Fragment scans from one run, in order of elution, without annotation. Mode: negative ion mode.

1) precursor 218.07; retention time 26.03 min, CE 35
113.94	100
158.02	5
173.96	4

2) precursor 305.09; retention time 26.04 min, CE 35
259.08	100
232.92	82
178.96	73
287.08	32
208.99	29
118.89	24
161.01	23
269.03	22
142.88	20
261.13	19
277.15	19
100.88	17
215.02	15
112.94	15

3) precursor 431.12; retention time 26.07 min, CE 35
341.13	100
305.16	25
179.02	15
251.10	14
161.01	8
385.07	4

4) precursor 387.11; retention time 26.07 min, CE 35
341.22	100

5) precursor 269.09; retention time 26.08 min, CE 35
178.92	100
88.88	46
160.91	7

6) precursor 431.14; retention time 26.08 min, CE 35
341.16	100
305.09	23
179.06	19
251.12	16
161.01	8

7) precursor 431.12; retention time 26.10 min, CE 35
341.12	100
305.15	20
251.15	20
179.04	18
161.05	7

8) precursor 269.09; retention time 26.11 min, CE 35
178.92	100
88.88	44
160.99	7
251.11	5

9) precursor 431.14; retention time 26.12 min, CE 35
341.20	100
305.06	17
251.11	17
179.03	14
385.16	6
160.95	6
412.99	5

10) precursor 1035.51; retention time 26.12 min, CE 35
855.57	100
837.53	17
711.51	13
795.44	12
753.44	5

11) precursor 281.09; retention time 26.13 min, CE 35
235.11	100
263.11	9
237.17	6

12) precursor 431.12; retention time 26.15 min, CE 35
341.22	100
179.03	22
305.15	19
251.15	14
160.97	11

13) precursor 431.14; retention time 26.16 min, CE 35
341.19	100
305.04	21
179.05	20
251.04	11
161.11	4

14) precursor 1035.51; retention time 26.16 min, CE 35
855.53	100
837.56	13
711.50	10
795.52	6

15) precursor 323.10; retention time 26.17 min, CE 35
277.18	100
233.11	23
263.15	19
161.06	18
305.13	9
112.96	8
215.01	6
125.00	6
142.90	5
179.02	5
293.24	5
251.07	4
281.35	4

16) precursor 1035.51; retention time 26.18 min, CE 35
856.49	100
855.43	65
837.55	12
838.51	8
712.56	7
727.63	6

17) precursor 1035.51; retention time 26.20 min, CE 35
855.47	100
837.59	17
711.46	10
795.47	6

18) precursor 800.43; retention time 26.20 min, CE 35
502.39	100
782.38	22
356.31	21
250.33	14
548.66	10
557.28	10
745.90	9
458.75	8
694.41	7
650.15	7
484.27	7
311.40	6
242.22	6
573.22	6

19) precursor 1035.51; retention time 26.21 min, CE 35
856.47	100
855.49	69
838.58	10
712.45	9
711.59	9
837.75	8
796.40	7
907.53	5
727.48	5
753.76	4

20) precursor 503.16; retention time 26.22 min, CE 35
341.23	100
484.25	9
485.27	7

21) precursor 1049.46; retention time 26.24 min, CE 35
601.33	100
978.09	4

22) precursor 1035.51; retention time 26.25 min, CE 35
856.52	100
855.42	23
838.52	19
712.55	9
796.49	7
711.60	5
727.47	4
837.44	4

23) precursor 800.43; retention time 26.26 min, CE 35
502.38	100
484.39	20
356.25	15
557.56	13
548.49	9
782.46	9
352.09	8
650.58	7
694.42	6
736.55	6
259.15	6
574.39	4
288.26	4
583.21	4

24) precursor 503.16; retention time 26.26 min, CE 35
341.20	100
484.29	14
485.38	12

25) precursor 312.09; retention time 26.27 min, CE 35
222.12	100
207.00	18

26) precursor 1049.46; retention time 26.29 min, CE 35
601.46	100

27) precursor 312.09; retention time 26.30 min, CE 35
222.03	100
207.11	21

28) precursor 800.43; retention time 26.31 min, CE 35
502.32	100
356.09	25
557.41	10
664.90	9
702.50	8
504.10	7
548.66	7
739.27	6
782.57	6
573.55	5
516.23	5
572.38	5
395.68	5

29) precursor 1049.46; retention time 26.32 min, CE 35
601.37	100
602.46	62

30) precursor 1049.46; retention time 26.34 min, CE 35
601.39	100

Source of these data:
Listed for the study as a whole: food metagenome, blank sample
Instrument: LTQ-FT (Thermo Fisher Scientific)
Sample: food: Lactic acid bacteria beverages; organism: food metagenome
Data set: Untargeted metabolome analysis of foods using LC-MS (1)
